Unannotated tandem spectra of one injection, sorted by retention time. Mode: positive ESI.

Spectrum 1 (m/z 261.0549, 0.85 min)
55.9351 7
74.0971 10
81.0703 5
97.0081 5
125.0029 5
133.0077 13
151.0182 29
191.0493 5
193.0286 15
196.9322 6
214.9900 6
215.0498 5
238.9303 26
256.9401 100

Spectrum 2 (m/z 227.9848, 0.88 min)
55.9351 13
81.0704 4
158.9632 8
176.9738 36
177.0335 4
186.9581 19
187.9166 13
189.0338 5
204.9687 100
205.9272 13
207.9424 6
216.9479 8
218.0006 5
227.9845 6

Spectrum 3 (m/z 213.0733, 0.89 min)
55.9351 19
81.0704 10
158.9632 14
176.9738 77
185.9012 18
186.9581 16
187.0543 10
187.9168 12
191.0125 8
202.9894 13
203.9118 26
204.9687 100
205.9272 11
213.0725 11

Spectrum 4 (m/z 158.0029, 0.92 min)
55.9350 53
63.0027 9
72.9377 11
78.9975 26
88.9688 7
90.9481 10
97.0079 27
106.9921 78
107.9506 6
125.0025 100
128.9507 39
135.9452 20
146.9612 20
153.9557 12

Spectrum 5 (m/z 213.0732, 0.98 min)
55.9351 17
151.0180 10
158.9632 16
176.9738 81
185.9011 20
186.9581 16
187.0547 6
187.9165 14
191.0495 9
202.9896 13
203.9117 32
204.9687 100
205.9272 12
213.0726 19

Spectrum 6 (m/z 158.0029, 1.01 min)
55.9350 53
63.0027 9
72.9377 11
78.9975 27
88.9688 7
90.9481 11
97.0079 26
99.0444 13
106.9922 83
125.0025 100
128.9507 43
135.9453 21
146.9612 20
153.9558 12

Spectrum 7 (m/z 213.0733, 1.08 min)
55.9351 19
151.0182 12
158.9632 18
167.0702 7
176.9738 85
185.9014 18
186.9581 16
187.0546 8
187.9169 16
202.9897 16
203.9116 31
204.9688 100
205.9270 14
213.0731 18

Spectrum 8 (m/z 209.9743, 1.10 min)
99.0443 3
140.9527 2
158.9632 14
169.9060 3
176.9738 64
186.9580 16
187.9166 40
188.9247 2
193.9300 2
204.9687 100
205.9272 39

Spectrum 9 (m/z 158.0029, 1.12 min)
55.9351 55
63.0028 9
72.9377 10
78.9976 25
88.9689 7
90.9481 10
97.0080 26
106.9922 79
107.9507 6
125.0026 100
128.9508 42
135.9453 20
146.9612 21
153.9558 12

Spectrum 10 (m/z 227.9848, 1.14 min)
69.0705 13
158.9632 9
176.9739 35
177.0338 6
186.9581 22
187.0546 9
187.9166 14
203.0490 6
204.9688 100
205.0650 21
205.9274 12
207.9427 7
216.9478 8
227.9843 6

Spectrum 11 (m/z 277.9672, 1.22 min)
55.9351 8
81.0705 4
89.0602 9
121.0286 3
176.9737 11
183.9249 5
185.9402 3
238.9294 16
239.0258 7
251.9144 4
255.0197 4
256.9400 100
257.0362 35
258.9396 4

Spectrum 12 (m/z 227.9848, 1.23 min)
69.0705 8
158.9632 9
176.9739 38
185.0388 5
186.9581 21
187.0544 8
187.9166 13
203.0486 7
204.9687 100
205.0650 21
205.9274 10
207.9421 6
216.9477 7
227.9849 6

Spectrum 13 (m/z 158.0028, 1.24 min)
55.9351 54
63.0027 8
72.9377 11
78.9976 24
88.9689 7
90.9481 11
97.0079 27
106.9922 72
107.9506 6
125.0026 100
128.9507 41
135.9453 20
146.9612 22
153.9558 12

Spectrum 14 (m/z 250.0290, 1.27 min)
55.9350 26
109.0288 13
110.0365 16
121.0285 32
173.0388 21
178.9710 44
183.0232 23
183.9244 11
183.9817 15
201.0336 25
222.9607 100
227.0127 27
240.9713 19
245.0235 87

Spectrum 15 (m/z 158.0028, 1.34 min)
55.9350 53
63.0027 7
72.9377 10
78.9976 24
88.9688 7
90.9481 10
97.0079 27
106.9922 69
107.9506 6
125.0025 100
128.9507 40
135.9453 20
146.9612 22
153.9558 12

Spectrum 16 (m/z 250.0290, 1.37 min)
55.9350 31
109.0286 13
110.0365 19
121.0285 37
165.9710 12
173.0388 22
178.9710 37
183.0231 30
183.9816 16
201.0335 27
222.9607 81
227.0129 33
240.9712 15
245.0234 100

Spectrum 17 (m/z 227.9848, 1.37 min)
55.9350 6
69.0705 13
81.0704 6
158.9631 9
176.9738 34
185.0386 7
186.9581 19
187.0545 14
187.9166 12
203.0490 9
204.9687 100
205.0649 28
205.9270 13
221.0598 6

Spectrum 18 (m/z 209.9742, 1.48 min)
55.9350 2
95.0496 3
99.0444 8
109.0650 2
158.9632 12
169.9060 3
176.9738 63
186.9580 17
187.9166 38
188.9249 3
193.9300 3
204.9687 100
205.9272 37
205.9720 2

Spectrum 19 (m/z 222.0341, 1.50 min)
55.9351 4
121.0286 16
148.1118 4
155.0283 5
173.0389 26
175.0334 3
176.9727 3
178.9711 73
194.9662 5
199.0181 32
201.0139 5
217.0287 100
218.0322 8
219.0241 31

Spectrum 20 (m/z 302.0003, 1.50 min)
57.0706 9
74.0969 97
121.0284 51
208.8825 6
226.8933 8
230.9422 17
241.8851 6
246.9372 15
247.8955 6
260.9736 19
263.8907 8
274.9319 100
278.9840 45
296.9946 52

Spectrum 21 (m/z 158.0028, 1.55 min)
55.9350 55
63.0028 7
72.9377 11
78.9975 24
88.9689 6
90.9481 11
97.0079 28
106.9922 65
107.9506 6
125.0025 100
128.9507 40
135.9453 20
146.9612 24
153.9557 13

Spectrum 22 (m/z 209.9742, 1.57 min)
95.0496 5
99.0443 13
109.0651 4
123.0803 3
127.0365 9
151.0753 3
158.9632 17
169.9060 4
176.9737 61
186.9579 21
187.9166 44
193.9299 3
204.9686 100
205.9272 38

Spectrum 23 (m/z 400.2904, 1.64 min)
57.0705 9
74.0970 100
75.1002 4
123.1167 3
137.0595 4
145.0493 4
151.0387 10
202.1075 10
246.9375 4
335.0699 16
354.9941 3
374.8585 6
379.0583 3
397.0707 15

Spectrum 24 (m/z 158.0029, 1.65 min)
55.9350 54
63.0027 7
72.9377 10
78.9975 24
88.9688 7
90.9481 11
97.0079 28
106.9921 66
107.9506 6
125.0025 100
128.9507 41
135.9453 20
146.9612 22
153.9557 13

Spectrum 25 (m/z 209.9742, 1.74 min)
95.0495 5
99.0444 10
100.0398 3
107.0857 2
109.0650 3
113.0599 3
158.9632 14
166.0859 6
169.9061 3
176.9738 64
186.9579 16
187.9166 38
204.9687 100
205.9272 37

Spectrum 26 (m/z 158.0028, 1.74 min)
55.9350 53
63.0027 7
72.9376 10
78.9975 24
88.9688 7
90.9480 10
97.0079 27
106.9921 68
107.9506 6
125.0025 100
128.9507 40
135.9452 20
146.9612 21
153.9557 13

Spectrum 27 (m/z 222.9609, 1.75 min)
55.9351 6
81.0704 3
107.0856 3
119.0857 3
134.9814 3
135.0803 3
150.9762 3
165.0909 3
176.9756 3
177.0903 3
178.9710 70
194.9659 5
214.9722 2
222.9608 100

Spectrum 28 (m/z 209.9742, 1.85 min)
99.0444 4
107.0856 2
123.0806 2
151.0750 2
158.9632 14
165.0907 2
169.9057 3
176.9737 63
186.9579 16
187.9165 39
188.9247 2
193.9299 3
204.9686 100
205.9271 38

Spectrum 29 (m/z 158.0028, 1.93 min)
55.9350 52
63.0028 7
72.9377 10
78.9976 23
88.9689 7
90.9481 10
97.0079 28
106.9922 64
107.9507 6
125.0026 100
128.9508 39
135.9453 19
146.9612 22
153.9558 13

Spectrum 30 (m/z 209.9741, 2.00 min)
95.0860 3
99.0444 5
123.0805 3
149.0959 2
151.0752 4
158.9633 12
165.0909 3
169.9057 3
176.9738 64
186.9579 16
187.9166 40
193.9299 2
204.9687 100
205.9272 39

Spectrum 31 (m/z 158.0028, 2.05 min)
55.9350 57
63.0027 8
72.9377 11
78.9975 23
88.9688 7
90.9481 10
97.0079 28
106.9921 66
107.9506 7
125.0025 100
128.9507 41
135.9452 21
146.9612 24
153.9557 14

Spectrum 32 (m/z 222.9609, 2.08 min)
55.9350 4
99.0444 3
119.0857 4
123.0803 4
135.0803 4
148.1118 4
161.0959 4
165.0909 4
176.9734 4
177.0908 5
178.9711 81
194.9657 6
206.1535 5
222.9609 100

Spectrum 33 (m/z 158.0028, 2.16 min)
55.9350 53
63.0027 7
72.9377 10
78.9975 23
88.9689 7
90.9481 10
97.0079 28
106.9921 61
107.9506 6
125.0025 100
128.9507 39
135.9452 19
146.9612 24
153.9557 14

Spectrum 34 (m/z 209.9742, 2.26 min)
95.0860 2
97.0651 3
107.0858 2
123.0806 3
140.9524 2
158.9632 13
165.0907 3
169.9061 3
176.9738 63
186.9580 16
187.9166 39
188.9249 3
204.9687 100
205.9272 38

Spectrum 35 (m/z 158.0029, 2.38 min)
55.9351 54
63.0028 6
72.9377 10
78.9976 23
88.9689 7
90.9481 10
97.0080 28
106.9922 62
107.9507 6
125.0026 100
128.9508 39
135.9453 19
146.9613 23
153.9558 14

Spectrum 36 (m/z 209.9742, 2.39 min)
81.0705 3
93.0704 3
95.0859 3
97.0651 3
107.0858 3
109.0650 3
123.0805 4
158.9632 12
165.0908 4
176.9738 62
186.9578 16
187.9166 38
204.9687 100
205.9272 35

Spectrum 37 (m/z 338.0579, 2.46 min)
57.0706 10
74.0970 100
75.1002 6
95.0859 4
137.0595 9
237.0107 4
255.0195 17
259.0144 6
271.0515 4
279.0216 9
281.0378 5
297.0336 12
315.0421 33
315.0789 5

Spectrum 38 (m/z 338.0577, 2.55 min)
57.0706 10
74.0970 100
75.1003 4
89.0601 4
137.0597 11
147.0443 5
255.0196 19
259.0163 6
279.0217 11
281.0358 4
297.0338 15
315.0421 35
315.0785 5
316.0465 3

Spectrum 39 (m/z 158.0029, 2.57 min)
55.9351 55
63.0028 6
72.9377 11
78.9976 21
88.9689 6
90.9482 11
97.0080 27
106.9922 60
107.9507 7
125.0026 100
128.9508 39
135.9453 20
146.9613 25
153.9559 15

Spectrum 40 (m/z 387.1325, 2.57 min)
55.9351 4
57.0706 8
74.0970 83
75.1003 5
147.0440 14
195.0331 6
213.0433 38
231.0539 100
232.0575 10
247.0262 17
249.0645 46
250.0684 4
291.1017 5
387.1346 11

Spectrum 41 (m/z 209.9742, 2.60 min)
93.0704 3
95.0860 4
97.0651 4
107.0858 6
149.0961 4
151.0753 3
158.9633 12
165.0910 5
176.9738 63
186.9578 17
187.9166 32
194.0268 9
204.9687 100
205.9271 31

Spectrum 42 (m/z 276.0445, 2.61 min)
55.9351 40
119.0493 10
146.0363 11
147.0442 26
191.9868 8
205.9659 11
207.0231 18
209.0388 32
225.0336 15
227.0492 44
253.0284 19
253.9869 9
271.0389 100
272.0422 13

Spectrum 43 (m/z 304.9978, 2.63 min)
55.9351 44
74.0970 9
118.0416 13
119.0496 10
146.0362 25
147.0440 100
148.0475 12
163.9916 13
191.9866 11
205.9658 6
223.9767 5
281.9814 10
286.9882 9
305.0013 11

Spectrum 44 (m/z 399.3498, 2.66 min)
57.0706 10
74.0970 100
75.1003 3
83.0860 3
100.1124 4
119.0494 2
120.0558 3
137.0600 3
147.0441 29
182.1903 92
183.1937 11
218.7515 4
256.9402 3
382.9779 3

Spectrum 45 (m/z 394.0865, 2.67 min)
57.0705 8
74.0970 100
147.0440 61
148.0474 9
187.1114 7
209.0389 7
227.0493 18
243.0437 7
327.0809 10
345.0912 23
346.0927 6
371.0702 10
389.0811 37
390.0851 8

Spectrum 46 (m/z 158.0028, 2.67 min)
55.9351 53
63.0027 6
72.9377 10
78.9976 21
88.9689 7
90.9481 10
97.0079 27
106.9922 60
107.9506 7
125.0026 100
128.9508 38
135.9453 20
146.9612 23
153.9558 14

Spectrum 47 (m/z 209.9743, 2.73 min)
93.0703 3
107.0858 4
109.1014 3
123.0807 3
149.0961 3
158.9633 13
165.0910 3
169.9060 3
176.9738 66
186.9579 17
187.9167 37
195.1153 3
204.9688 100
205.9272 36

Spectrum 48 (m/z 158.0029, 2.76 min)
55.9351 52
63.0028 6
72.9377 10
78.9976 21
88.9689 7
90.9481 10
97.0080 27
106.9922 60
107.9507 6
125.0026 100
128.9508 38
135.9453 18
146.9612 23
153.9558 14

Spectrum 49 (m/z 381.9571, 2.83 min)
57.0705 9
74.0970 100
75.1002 3
85.0652 3
102.0917 2
153.9719 6
171.9819 14
189.9924 5
191.9883 7
209.9986 6
285.9745 8
297.1276 2
358.8872 17

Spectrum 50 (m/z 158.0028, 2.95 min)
55.9350 53
63.0027 7
72.9377 10
78.9975 23
88.9688 6
90.9481 10
97.0079 28
106.9922 62
107.9506 6
125.0025 100
128.9507 39
135.9452 19
146.9612 23
153.9557 14

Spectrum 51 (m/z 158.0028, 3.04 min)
55.9351 53
63.0028 7
72.9377 10
78.9976 22
88.9689 6
90.9481 10
97.0080 28
106.9922 61
107.9507 6
125.0026 100
128.9508 39
135.9453 18
146.9612 23
153.9558 14

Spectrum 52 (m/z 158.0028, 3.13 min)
55.9351 49
63.0027 6
72.9377 9
78.9976 22
88.9689 6
90.9481 9
97.0079 27
106.9922 58
107.9506 6
125.0026 100
128.9508 37
135.9453 19
146.9612 22
153.9558 14

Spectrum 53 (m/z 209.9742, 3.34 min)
93.0705 3
95.0859 3
99.0444 4
107.0859 4
121.1014 4
158.9634 12
167.1066 3
169.9061 3
176.9739 61
186.9578 15
187.9167 32
193.9299 3
204.9688 100
205.9273 33

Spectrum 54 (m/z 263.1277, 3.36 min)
119.0854 45
145.1009 43
157.1012 51
159.1169 52
173.1328 44
175.1114 55
189.1274 45
201.1271 57
203.1064 45
217.1220 83
219.1380 58
245.1162 45
247.1323 43
263.1266 100

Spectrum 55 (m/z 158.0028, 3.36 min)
55.9351 52
63.0028 6
72.9377 9
78.9976 22
88.9688 6
90.9481 10
97.0080 27
106.9922 60
107.9506 6
125.0026 100
128.9508 36
135.9453 19
146.9612 23
153.9558 13

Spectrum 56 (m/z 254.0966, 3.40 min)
81.0704 5
177.0702 5
187.0911 5
205.1014 19
223.1122 2
231.0804 8
249.0911 100
250.0946 12
254.0963 4

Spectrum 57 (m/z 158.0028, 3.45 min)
55.9351 52
63.0028 7
72.9377 9
78.9976 21
88.9688 6
90.9481 10
97.0079 26
106.9922 57
107.9507 6
125.0026 100
128.9508 36
135.9453 18
146.9612 23
153.9558 13

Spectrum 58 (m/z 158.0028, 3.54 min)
55.9351 51
63.0028 7
72.9377 9
78.9975 22
88.9689 6
90.9481 10
97.0079 27
106.9922 58
107.9506 6
125.0026 100
128.9508 35
135.9453 18
146.9612 22
153.9558 13

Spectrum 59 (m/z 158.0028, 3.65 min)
55.9351 51
63.0028 6
72.9377 9
78.9976 20
88.9689 6
90.9481 9
97.0080 27
106.9922 59
107.9507 6
125.0026 100
128.9508 36
135.9453 18
146.9613 23
153.9558 13

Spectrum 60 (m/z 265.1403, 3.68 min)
81.0704 16
95.0860 18
105.0701 20
119.0860 19
133.1012 17
159.1166 26
161.0963 18
173.1320 16
175.1116 18
201.1271 17
219.1381 22
221.1163 17
256.9394 21
265.1407 100

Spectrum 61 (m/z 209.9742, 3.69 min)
81.0703 3
93.0703 3
95.0859 3
107.0860 4
121.1014 3
125.0601 3
149.0959 3
155.0852 3
158.9633 12
176.9738 61
186.9577 15
187.9166 29
204.9687 100
205.9271 31

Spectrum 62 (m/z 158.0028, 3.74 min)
55.9350 49
63.0027 6
72.9377 9
78.9975 21
88.9688 6
90.9481 9
97.0079 27
106.9921 57
107.9507 6
125.0025 100
128.9507 35
135.9452 18
146.9612 22
153.9557 13

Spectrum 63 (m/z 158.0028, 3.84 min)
55.9351 52
63.0028 6
72.9377 9
78.9976 21
88.9688 6
90.9481 10
97.0079 29
99.0444 43
106.9922 58
125.0026 100
128.9508 36
135.9453 18
146.9612 23
153.9558 13

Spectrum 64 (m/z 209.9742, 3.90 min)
95.0858 3
99.0445 3
107.0861 2
119.0857 2
123.0805 2
151.0759 3
158.9632 13
169.9060 3
176.9738 59
186.9580 16
187.9167 31
193.0862 3
204.9688 100
205.9272 32

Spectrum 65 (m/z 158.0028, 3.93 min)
55.9351 48
63.0027 6
72.9377 9
78.9975 21
88.9688 6
90.9481 10
97.0079 27
106.9922 60
107.9506 5
125.0025 100
128.9507 35
135.9452 17
146.9612 22
153.9557 13

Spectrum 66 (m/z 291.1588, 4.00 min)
81.0702 51
107.0858 69
109.1013 41
135.0803 52
153.0910 70
159.1171 44
175.1117 78
201.1275 41
227.1430 56
229.1217 44
245.1525 64
247.1317 43
268.8911 62
291.1578 100

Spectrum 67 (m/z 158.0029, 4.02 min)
55.9351 50
63.0027 6
72.9377 9
78.9976 20
88.9689 5
90.9481 9
97.0080 26
106.9922 58
107.9507 6
125.0026 100
128.9508 35
135.9453 18
146.9612 22
153.9558 13

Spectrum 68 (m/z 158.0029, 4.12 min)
55.9351 49
63.0028 7
72.9377 9
78.9976 20
88.9689 6
90.9481 9
97.0080 27
106.9922 58
107.9507 6
125.0026 100
128.9508 35
135.9453 17
146.9613 22
153.9558 13

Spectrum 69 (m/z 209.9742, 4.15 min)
81.0705 3
91.0546 3
93.0701 3
95.0858 3
99.0446 3
107.0860 3
147.1167 3
158.9633 14
169.9062 3
176.9738 62
186.9578 16
187.9167 30
204.9688 100
205.9272 34

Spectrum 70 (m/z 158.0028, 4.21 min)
55.9350 50
63.0027 6
72.9377 9
78.9975 21
88.9688 6
90.9481 9
97.0079 28
106.9922 58
107.9506 6
125.0025 100
128.9507 35
135.9453 17
146.9612 21
153.9558 12

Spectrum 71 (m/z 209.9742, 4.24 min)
81.0701 3
93.0701 3
95.0857 2
107.0856 3
121.1014 2
158.9633 12
169.1008 2
169.9063 3
171.0441 2
176.9737 63
186.9577 17
187.9166 29
204.9687 100
205.9272 33

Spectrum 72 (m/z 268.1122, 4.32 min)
71.0499 2
74.0970 3
81.0704 3
95.0860 3
107.0495 3
109.1015 2
121.1014 2
191.0861 5
201.1068 3
219.1171 11
245.0960 10
263.1068 100
264.1100 12
268.1125 8

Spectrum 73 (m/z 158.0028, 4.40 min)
55.9351 50
63.0028 6
72.9377 8
78.9976 21
90.9481 9
97.0079 28
105.0702 7
106.9922 60
107.9507 6
125.0026 100
128.9508 33
135.9453 16
146.9612 21
153.9558 12

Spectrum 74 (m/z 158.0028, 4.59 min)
55.9351 46
63.0028 6
72.9377 8
78.9976 21
88.9689 6
90.9481 8
97.0080 27
106.9922 57
107.9507 5
125.0026 100
128.9508 33
135.9453 16
146.9613 20
153.9558 12

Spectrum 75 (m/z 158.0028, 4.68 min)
55.9351 47
63.0028 6
72.9377 8
78.9976 22
88.9689 6
90.9481 9
97.0080 28
106.9922 59
107.9506 5
125.0026 100
128.9508 32
135.9453 17
146.9613 20
153.9559 12

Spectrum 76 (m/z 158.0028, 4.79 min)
55.9351 47
63.0028 6
72.9377 8
78.9976 20
88.9689 5
90.9481 8
97.0080 27
106.9922 57
107.9508 5
125.0026 100
128.9508 33
135.9453 17
146.9613 20
153.9559 12

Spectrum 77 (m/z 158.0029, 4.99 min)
55.9351 43
63.0028 6
72.9377 8
78.9976 20
88.9689 5
90.9482 8
97.0080 27
106.9922 59
107.9507 5
125.0026 100
128.9508 32
135.9453 15
146.9613 20
153.9559 12

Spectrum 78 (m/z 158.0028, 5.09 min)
55.9350 46
63.0027 6
72.9377 8
78.9975 21
88.9688 6
90.9481 8
97.0079 27
106.9922 60
107.9506 5
125.0025 100
128.9507 31
135.9453 16
146.9612 19
153.9558 12

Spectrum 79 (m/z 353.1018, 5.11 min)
57.0706 2
74.0970 23
186.0315 3
201.0529 3
214.0260 3
229.0494 100
230.0527 15
353.1003 4

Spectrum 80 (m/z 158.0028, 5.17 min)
55.9351 41
63.0028 6
72.9377 8
78.9976 21
88.9689 5
90.9481 8
97.0080 27
106.9922 57
125.0026 100
128.9508 29
135.9453 14
146.9613 19
148.0185 5
153.9558 10

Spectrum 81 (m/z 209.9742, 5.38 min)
69.0703 3
81.0704 4
93.0701 3
95.0858 4
123.0806 7
153.0908 6
158.9631 12
166.1587 4
169.9060 3
176.9737 60
186.9578 16
187.9166 26
204.9687 100
205.9272 25

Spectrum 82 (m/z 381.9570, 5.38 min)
57.0705 9
74.0970 100
75.1001 4
93.0702 3
119.0856 3
153.9711 10
171.9820 30
173.9791 5
189.9927 9
191.9880 10
209.9988 11
285.9747 15
303.9851 5
358.8878 13

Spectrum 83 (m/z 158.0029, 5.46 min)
55.9350 42
63.0027 6
72.9377 8
78.9975 21
88.9689 5
90.9481 8
97.0079 26
106.9922 57
107.9506 5
125.0025 100
128.9507 30
135.9453 15
146.9612 18
153.9558 12

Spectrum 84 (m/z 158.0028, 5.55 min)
55.9350 43
63.0027 7
72.9377 7
78.9975 21
88.9688 5
90.9481 8
97.0079 28
106.9921 59
125.0025 100
128.9507 30
135.9452 15
146.9612 17
148.0183 5
153.9556 11

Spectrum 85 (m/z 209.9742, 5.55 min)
69.0703 2
70.0656 2
95.0858 3
99.0444 2
107.0857 3
123.0805 7
153.0908 5
158.9633 12
169.9064 2
176.9737 58
186.9577 14
187.9167 23
204.9687 100
205.9272 26

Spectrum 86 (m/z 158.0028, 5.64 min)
55.9351 41
63.0028 6
72.9377 7
78.9976 21
88.9689 5
90.9481 8
97.0080 28
102.0917 10
106.9922 59
125.0026 100
128.9508 29
135.9454 14
146.9613 17
153.9559 11

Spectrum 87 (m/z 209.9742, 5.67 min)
69.0339 4
81.0701 5
95.0857 5
107.0856 4
122.0194 9
123.0802 11
153.0906 8
158.9631 11
176.9737 65
186.9575 18
187.9164 24
190.0447 4
204.9687 100
205.9272 23

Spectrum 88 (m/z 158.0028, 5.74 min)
55.9351 39
63.0028 6
72.9377 7
78.9976 22
88.9689 5
90.9481 8
97.0080 27
102.0916 5
106.9922 59
125.0026 100
128.9508 28
135.9453 14
146.9613 17
153.9559 10

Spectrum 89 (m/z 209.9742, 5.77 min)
71.0496 3
81.0701 3
93.0701 3
95.0858 3
123.0803 7
153.0905 6
155.0856 3
158.9632 12
176.9736 60
186.9572 16
187.9166 23
199.9894 2
204.9685 100
205.9269 27

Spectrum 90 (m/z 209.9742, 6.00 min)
69.0705 4
71.0859 4
81.0705 5
93.0700 4
95.0863 6
109.1012 3
123.0807 8
153.0909 6
158.9631 13
176.9738 65
186.9580 17
187.9168 22
204.9688 100
205.9273 23

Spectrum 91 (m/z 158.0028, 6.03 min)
55.9351 37
63.0027 7
72.9377 7
78.9976 21
90.9481 7
97.0079 27
106.9922 58
125.0026 100
128.9508 26
135.9453 14
138.0341 5
146.9612 16
148.0184 5
153.9558 10

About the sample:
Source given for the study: environmental samples
Mass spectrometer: Q Exactive HF
Preparation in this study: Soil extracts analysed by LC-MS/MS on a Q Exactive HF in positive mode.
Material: forest soil
Method: positive mode LC-MS/MS, Q Exactive HF
Setting: forest
Study: Tuebingen Forest Soil Meta-Metabolome
Tags: Soil, Meta-Metabolome
Repository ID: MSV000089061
